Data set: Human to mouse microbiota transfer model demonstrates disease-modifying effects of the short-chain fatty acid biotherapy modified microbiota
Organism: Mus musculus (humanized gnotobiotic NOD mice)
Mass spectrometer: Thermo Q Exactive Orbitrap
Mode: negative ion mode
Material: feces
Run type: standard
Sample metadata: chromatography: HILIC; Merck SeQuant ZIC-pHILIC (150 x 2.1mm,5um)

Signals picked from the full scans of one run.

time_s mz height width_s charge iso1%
236 149.0971 1.1e5 23 - -
236 419.8731 5.0e4 19 - -
236 270.2071 4.8e4 20 - -
237 258.1582 3.6e4 7 - -
237 206.9398 3.2e4 15 - -
238 199.1339 9.6e4 22 - -
238 165.0344 5.3e4 10 - -
238 197.1182 5.0e4 18 - -
238 353.1996 3.5e4 12 - -
238 184.9598 2.9e4 7 - -
239 179.1077 4.2e4 23 - -
239 516.7908 3.3e4 9 - -
239 158.1200 2.9e4 6 - -
240 157.1452 9.1e4 5 - -
240 150.0088 8.4e4 13 - -
240 151.0062 7.1e4 13 - -
240 220.9362 5.0e4 33 - -
240 200.1291 5.0e4 13 - -
240 143.1277 4.6e4 9 - -
240 164.1160 4.6e4 22 - -
240 227.1289 4.2e4 28 - -
241 239.0924 8.9e4 23 - -
241 93.0344 4.5e4 16 - -
242 199.0435 5.3e4 10 - -
242 212.1656 5.0e4 18 - -
242 256.1916 3.4e4 20 - -
243 305.1029 8.3e4 12 - -
244 329.2333 4.0e4 24 - -
244 170.1549 2.9e4 7 - -
245 206.0821 1.4e5 21 - -
245 249.1707 6.2e4 19 - -
245 249.0985 5.7e4 21 - -
246 101.0426 7.3e4 15 - -
246 145.0515 7.0e4 7 - -
246 211.0975 3.8e4 16 - -
246 156.9519 3.2e4 17 - -
247 107.0361 1.3e5 6 - -
247 111.0563 7.3e4 15 - -
247 138.0672 4.8e4 7 - -
247 210.0773 4.8e4 15 - -
247 225.1132 4.2e4 24 - -
247 198.1500 3.6e4 26 - -
251 185.1182 6.9e4 33 - -
252 163.0763 8.2e4 15 - -
253 225.0769 7.0e4 19 - -
253 207.0661 6.1e4 26 - -
253 225.1502 4.2e4 15 - -
253 386.2373 3.0e4 42 - -
254 291.1137 5.0e4 24 - -
254 214.1812 3.9e4 22 - -
255 89.0427 1.1e5 15 - -
255 264.1582 8.9e4 17 - -
258 215.0925 3.8e4 19 - -
259 107.0363 1.4e5 4 - -
259 121.0518 1.3e5 7 - -
259 136.0516 1.2e5 4 - -
259 132.0566 1.1e5 6 - -
259 145.0516 1.0e5 4 - -
259 124.0516 9.0e4 4 - -
259 150.0672 7.4e4 4 - -
259 169.0505 7.3e4 18 - -
259 134.0359 5.9e4 6 - -
259 173.0821 4.7e4 10 - -
259 95.0249 3.9e4 17 - -
259 161.0453 3.5e4 7 - -
259 118.0409 3.5e4 11 - -
259 125.0356 3.2e4 8 - -
260 197.0819 3.3e4 44 - -
262 169.9287 3.0e4 53 - -
263 192.0665 7.6e4 36 - -
263 305.0825 5.9e4 26 - -
266 225.0075 7.2e4 25 1 20
266 159.1025 5.1e4 14 - -
266 211.0631 3.3e4 13 - -
266 172.1059 9.0e4 33 - -
267 170.1186 5.2e4 33 - -
267 138.0672 4.6e4 9 - -
269 201.1131 7.6e4 29 - -
271 165.0920 8.2e4 18 - -
275 148.9525 1.0e5 17 - -
275 375.8686 3.1e4 35 - -
275 91.0399 2.9e4 59 - -
276 127.0764 7.7e4 30 - -
279 121.0519 1.3e5 5 - -
279 145.0518 1.1e5 5 - -
279 107.0363 1.1e5 5 - -
279 131.0375 9.8e4 11 - -
279 134.0361 9.2e4 4 - -
279 120.0567 8.9e4 5 - -
279 136.0516 8.0e4 5 - -
279 150.0671 7.8e4 5 - -
279 122.0360 7.2e4 5 - -
279 175.0623 6.3e4 4 - -
279 198.9542 6.3e4 105 - -
279 118.0410 5.6e4 3 - -
279 172.0625 4.3e4 4 - -
279 125.0355 3.3e4 8 - -
279 161.0460 3.0e4 9 - -
279 127.0512 2.9e4 8 - -
280 153.0920 1.4e5 18 - -
